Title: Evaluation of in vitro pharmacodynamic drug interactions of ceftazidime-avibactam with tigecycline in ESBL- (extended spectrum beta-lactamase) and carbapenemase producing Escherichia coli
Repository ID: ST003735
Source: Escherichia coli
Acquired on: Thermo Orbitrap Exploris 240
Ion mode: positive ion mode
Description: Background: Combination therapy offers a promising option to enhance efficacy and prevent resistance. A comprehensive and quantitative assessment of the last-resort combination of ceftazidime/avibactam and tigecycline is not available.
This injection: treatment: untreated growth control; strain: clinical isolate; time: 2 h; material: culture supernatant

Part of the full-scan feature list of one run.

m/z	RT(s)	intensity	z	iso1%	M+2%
881.605	107	1.3e6	1	52	-
560.401	107	1.1e6	1	37	-
129.066	107	7.4e5	-	-	-
175.108	107	6.3e5	-	-	-
123.091	107	5.3e5	-	-	-
88.112	109	5.4e6	-	-	-
643.438	109	1.2e6	-	-	-
245.192	109	1.1e6	-	-	-
638.321	109	6.3e5	-	-	-
158.081	109	6.3e5	-	-	-
176.092	109	6.0e5	-	-	-
360.158	110	4.6e6	1	17	6
604.336	110	2.0e6	1	40	-
227.081	110	1.7e6	-	-	-
192.102	110	1.2e6	-	-	-
516.339	110	8.5e5	-	-	-
756.521	110	7.3e5	-	-	-
71.085	110	6.3e5	-	-	-
218.102	111	1.5e6	-	-	-
179.118	111	1.2e6	-	-	-
167.118	111	9.6e5	-	-	-
272.160	112	2.3e6	1	14	-
489.274	112	1.8e6	-	-	-
602.285	112	8.8e5	1	37	-
352.132	112	6.4e5	-	-	-
101.107	113	1.8e6	-	-	-
137.107	113	1.4e6	-	-	-
400.255	113	1.1e6	-	-	-
195.076	114	1.7e6	-	-	-
323.139	114	1.7e6	1	22	-
479.263	114	1.2e6	1	26	-
691.449	114	8.1e5	-	-	-
378.147	114	8.0e5	-	-	-
149.107	114	7.7e5	-	-	-
644.441	114	5.2e5	-	-	-
463.289	115	2.3e6	1	23	-
212.103	115	9.7e5	-	-	-
564.302	115	6.8e5	1	37	-
105.070	116	5.5e6	-	-	-
320.124	116	5.4e6	1	17	-
122.096	116	4.4e6	-	-	-
473.275	116	2.8e6	1	24	-
302.113	116	1.9e6	1	18	-
235.144	116	5.0e5	-	-	-
245.149	117	5.0e6	1	17	-
350.206	117	8.0e5	-	-	-
251.157	117	7.1e5	-	-	-
434.239	117	5.7e5	-	-	-
227.102	118	3.6e6	1	14	-
510.328	118	1.7e6	-	-	-
378.238	118	1.1e6	1	21	-
681.417	118	9.1e5	1	38	-
503.216	118	6.0e5	-	-	-
148.060	118	5.9e5	-	-	-
471.244	118	2.6e6	1	25	-
487.312	118	1.5e6	-	-	-
582.312	118	1.0e6	1	30	-
473.297	118	8.3e5	-	-	-
175.086	118	6.6e5	-	-	-
423.260	118	6.1e5	-	-	-
631.438	118	5.9e5	-	-	-
201.160	118	5.9e5	-	-	-
568.333	118	5.6e5	-	-	-
584.364	119	4.3e6	1	28	-
360.213	119	1.9e6	-	-	-
507.242	119	9.8e5	-	-	-
305.170	119	6.8e5	-	-	-
264.145	119	5.2e5	-	-	-
340.186	120	4.0e6	1	20	-
120.081	120	1.9e6	-	-	-
519.244	120	6.5e5	-	-	-
244.202	120	6.0e5	-	-	-
615.406	120	5.6e5	-	-	-
87.099	120	5.6e5	-	-	-
90.055	121	2.4e6	-	-	-
590.329	121	8.9e5	-	-	-
558.349	121	6.0e5	-	-	-
659.469	122	4.8e6	-	-	-
199.144	122	3.0e6	1	18	-
298.176	122	9.4e5	-	-	-
587.384	122	5.5e5	-	-	-
344.240	123	1.9e6	-	-	-
440.181	123	1.6e6	1	26	-
314.171	123	1.2e6	-	-	-
339.166	123	1.1e6	1	25	-
273.127	123	1.1e6	-	-	-
97.076	123	9.5e5	-	-	-
226.119	123	6.9e5	-	-	-
684.435	123	5.9e5	-	-	-
344.272	124	8.3e5	-	-	-
371.207	124	7.4e5	-	-	-
86.064	124	5.8e5	-	-	-
344.265	125	2.4e6	-	-	-
719.469	125	1.4e6	1	34	-
344.166	125	6.8e5	-	-	-
346.233	125	6.1e5	-	-	-
588.432	126	4.5e6	1	35	8
671.469	126	4.0e6	1	41	9
293.113	126	3.2e6	1	26	-
345.251	126	3.1e6	-	-	-
